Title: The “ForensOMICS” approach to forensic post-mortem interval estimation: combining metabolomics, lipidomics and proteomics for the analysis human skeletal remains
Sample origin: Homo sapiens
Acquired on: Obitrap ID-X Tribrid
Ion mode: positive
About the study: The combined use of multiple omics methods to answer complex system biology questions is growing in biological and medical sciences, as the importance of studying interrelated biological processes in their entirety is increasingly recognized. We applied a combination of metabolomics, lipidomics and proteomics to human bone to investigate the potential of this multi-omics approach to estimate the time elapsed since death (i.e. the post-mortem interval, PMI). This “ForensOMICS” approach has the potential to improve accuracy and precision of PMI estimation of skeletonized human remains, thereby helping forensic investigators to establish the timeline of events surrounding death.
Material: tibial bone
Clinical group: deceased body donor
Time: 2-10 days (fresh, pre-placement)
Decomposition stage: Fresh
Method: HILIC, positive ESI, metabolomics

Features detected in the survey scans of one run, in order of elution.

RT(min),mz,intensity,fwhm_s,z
0.08,173.459,2.3e5,3,-
0.08,508.324,1.9e5,8,-
0.08,708.509,1.4e5,4,-
0.08,644.406,9.3e4,2,-
0.08,612.759,7.0e4,2,-
0.08,864.034,6.7e4,3,-
0.08,528.906,6.6e4,2,-
0.08,608.096,6.0e4,2,-
0.26,173.460,1.9e5,2,-
0.42,173.461,2.1e5,3,-
0.42,844.082,9.3e4,3,-
0.42,624.955,6.8e4,3,-
0.42,651.118,6.8e4,3,-
0.43,902.124,1.0e5,3,-
0.43,508.993,6.9e4,2,-
0.43,626.061,6.7e4,3,-
0.43,688.432,6.7e4,3,-
0.43,580.929,6.5e4,3,-
0.50,173.459,1.9e5,2,-
0.50,608.096,7.1e4,4,-
0.54,173.462,1.5e5,3,-
0.74,464.633,7.2e4,5,-
0.76,173.462,1.5e5,4,-
0.86,567.694,6.0e4,9,-
0.89,173.459,1.4e5,4,-
0.89,524.372,7.7e4,13,-
0.96,636.444,7.2e4,20,-
1.00,146.980,2.2e5,42,-
1.00,814.573,1.8e5,8,-
1.00,582.035,1.6e5,5,-
1.00,731.958,1.5e5,11,-
1.00,607.427,1.5e5,8,-
1.00,534.386,1.3e5,8,-
1.00,797.494,1.2e5,2,2
1.00,539.716,8.7e4,4,-
1.00,841.521,8.7e4,10,-
1.00,887.606,8.0e4,2,-
1.00,613.093,7.7e4,3,-
1.00,815.074,7.5e4,3,-
1.00,627.099,7.3e4,3,-
1.00,690.994,7.2e4,10,-
1.00,666.466,7.0e4,5,-
1.00,511.827,6.9e4,2,-
1.00,848.512,6.7e4,12,-
1.00,784.487,6.5e4,7,-
1.00,598.417,6.0e4,2,-
1.00,680.803,6.0e4,3,-
1.00,611.720,6.0e4,16,-
1.00,820.508,5.8e4,12,-
1.00,906.697,5.7e4,3,-
1.00,626.395,5.6e4,5,-
1.00,642.109,5.6e4,12,-
1.13,494.810,2.6e5,2,-
1.13,471.794,1.7e5,2,-
1.13,173.461,1.7e5,5,-
1.13,821.568,1.4e5,8,-
1.13,596.710,9.3e4,17,-
1.13,841.520,7.6e4,6,2
1.13,640.402,7.2e4,9,-
1.13,732.459,7.0e4,19,-
1.13,554.392,6.4e4,9,-
1.13,453.784,5.8e4,3,-
1.19,577.866,8.7e4,12,2
1.19,819.508,8.5e4,6,-
1.22,173.461,1.5e5,3,-
1.25,173.463,9.2e4,3,-
1.28,173.459,1.8e5,3,-
1.28,644.407,7.0e4,3,-
1.28,885.548,6.6e4,4,-
1.28,528.906,6.0e4,4,-
1.35,118.086,1.1e5,43,-
1.37,607.456,5.6e4,3,-
1.38,173.461,1.8e5,2,-
1.38,372.259,1.5e5,4,-
1.38,416.285,1.2e5,2,-
1.38,284.206,1.2e5,6,-
1.38,328.232,1.1e5,6,-
1.38,240.180,8.7e4,6,-
1.38,858.598,8.6e4,2,-
1.38,479.308,7.8e4,4,-
1.38,612.424,6.7e4,2,-
1.38,629.468,6.4e4,7,2
1.38,739.534,6.3e4,4,2
1.42,173.461,1.7e5,2,-
1.42,710.446,6.7e4,2,-
1.50,489.313,1.3e5,2,2
1.50,611.051,1.1e5,2,-
1.50,636.778,8.4e4,5,-
1.50,880.612,8.1e4,5,-
1.50,464.298,7.1e4,2,-
1.50,139.122,6.5e4,20,-
1.50,467.801,6.4e4,4,-
1.50,668.981,6.0e4,4,-
1.53,173.460,1.2e5,3,-
1.53,621.892,8.1e4,12,-
1.53,902.124,6.9e4,6,-
1.53,629.469,6.0e4,4,-
1.60,686.436,2.7e5,5,-
1.60,832.237,1.9e5,6,1
1.60,906.256,1.0e5,5,1
1.60,702.211,7.1e4,4,1
1.60,776.229,6.3e4,3,-
1.60,152.327,6.1e4,2,-
1.61,934.636,2.3e5,7,1
1.61,649.463,1.7e5,4,-
1.61,750.519,1.0e5,4,-
1.61,981.275,5.8e4,4,-
1.61,677.505,5.6e4,2,-
1.63,792.603,3.1e5,6,1
1.63,631.494,1.8e5,3,-
1.63,644.490,1.8e5,3,-
1.63,709.377,1.1e5,4,-
1.63,869.143,9.7e4,4,-
1.63,628.193,9.5e4,4,-
1.63,607.390,8.7e4,5,-
1.63,492.424,7.9e4,4,-
1.63,688.198,7.7e4,4,-
1.63,583.409,7.0e4,3,-
1.63,653.152,6.6e4,4,-
1.63,808.663,6.2e4,5,-
1.63,762.217,6.1e4,4,-
1.63,985.229,5.7e4,3,-
1.64,586.436,3.3e5,5,-
1.64,736.540,3.3e5,6,1
1.64,550.466,1.3e5,4,-
1.64,594.492,1.3e5,5,-
1.64,624.503,1.2e5,4,-
1.64,536.451,1.1e5,5,-
1.64,580.477,1.1e5,6,-
1.64,478.410,9.9e4,6,-
1.64,840.124,9.2e4,3,-
1.64,782.647,8.1e4,5,-
1.64,668.530,7.9e4,3,-
1.64,594.525,6.7e4,5,-
1.65,810.602,5.8e4,4,-
1.66,471.794,1.7e5,3,-
1.66,682.580,1.5e5,5,-
1.66,519.372,9.0e4,2,-
1.66,517.343,7.1e4,3,-
1.66,677.834,6.7e4,5,-
1.66,596.376,5.9e4,5,-
1.66,706.491,5.6e4,5,-
1.67,858.685,1.8e5,4,1
1.67,473.317,1.4e5,4,-
1.67,549.061,9.0e4,5,-
1.67,310.040,6.8e4,3,-
1.68,770.596,3.5e5,5,1
1.68,844.669,3.3e5,6,-
1.68,520.353,3.2e5,2,-
1.68,726.570,3.2e5,6,1
1.68,403.232,3.1e5,4,-
1.68,492.322,3.1e5,3,1
1.68,770.633,3.0e5,5,-
1.68,682.544,2.9e5,5,1
1.68,389.362,2.9e5,4,-
1.68,420.376,2.8e5,5,-
1.68,475.296,2.8e5,4,-
1.68,638.518,2.7e5,5,-
1.68,478.445,2.5e5,5,1
1.68,888.696,2.3e5,6,1
1.68,654.514,2.3e5,7,1
1.68,610.487,2.3e5,9,1
1.68,859.651,2.1e5,5,-
1.68,814.659,1.9e5,7,-
1.68,726.607,1.8e5,6,-
1.68,903.676,1.7e5,5,-
1.68,584.498,1.6e5,3,-
1.68,522.435,1.6e5,9,-
1.68,308.042,1.5e5,5,-
1.68,477.413,1.5e5,3,-
1.68,566.461,1.5e5,10,-
1.68,628.522,1.4e5,3,-
1.68,932.721,1.4e5,4,-
1.68,466.373,1.3e5,9,-
1.68,474.312,1.2e5,3,-
1.68,422.347,1.2e5,3,-
1.68,775.483,1.1e5,5,-
1.68,419.035,1.1e5,5,-
1.68,406.279,9.9e4,2,-
1.68,371.100,8.1e4,6,-
1.68,461.419,7.7e4,2,-
1.68,329.158,7.5e4,3,-
1.68,464.393,7.5e4,3,-
1.68,916.726,6.2e4,2,-
1.70,549.374,1.7e5,3,-
1.70,149.023,1.6e5,10,-
1.70,406.388,1.5e5,5,-
1.70,259.153,8.4e4,2,-
1.71,557.437,3.6e5,5,-
1.71,858.648,3.3e5,6,-
1.71,700.497,3.3e5,5,1
1.71,830.616,3.2e5,5,1
1.71,758.596,3.2e5,6,1
1.71,902.673,3.0e5,6,-
1.71,716.525,2.9e5,5,1
1.71,990.726,2.8e5,6,1
1.71,499.396,2.8e5,3,-
1.71,786.590,2.5e5,6,1
1.71,787.631,2.5e5,6,-
1.71,494.810,2.4e5,3,-
